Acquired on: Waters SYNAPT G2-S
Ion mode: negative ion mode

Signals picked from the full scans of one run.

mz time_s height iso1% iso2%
329.173 421 1.7e3 - -
427.187 421 1.6e3 - -
453.180 421 1.6e3 - -
351.217 421 1.3e3 - -
355.188 421 1.2e3 - -
635.339 421 1.1e3 43 -
709.165 421 1.1e3 - -
325.201 421 9.0e2 - -
207.103 421 7.5e2 - -
391.209 421 7.5e2 - -
527.183 421 5.5e2 - -
517.315 422 4.4e3 28 -
651.298 422 1.9e3 - -
677.350 422 1.5e3 - -
515.155 422 1.2e3 - -
539.291 422 7.9e2 - -
562.242 422 7.8e2 - -
745.337 422 6.0e2 - -
535.237 422 5.3e2 - -
564.261 423 3.9e3 30 -
415.196 423 2.9e3 23 -
559.293 423 2.9e3 25 -
545.314 423 1.6e3 34 -
557.331 423 9.8e2 - -
171.102 423 9.3e2 - -
632.247 423 8.6e2 - -
492.242 423 8.4e2 - -
239.091 423 7.6e2 - -
857.512 423 5.7e2 - -
551.266 423 4.9e2 - -
1019.442 424 4.8e3 - -
335.059 424 1.9e3 - -
543.264 424 9.9e2 - -
567.178 424 8.7e2 - -
341.071 424 5.8e2 - -
525.306 424 5.5e2 - -
700.233 424 5.4e2 - -
927.474 424 5.3e2 - -
713.180 425 4.1e3 30 -
1041.424 425 3.7e3 - -
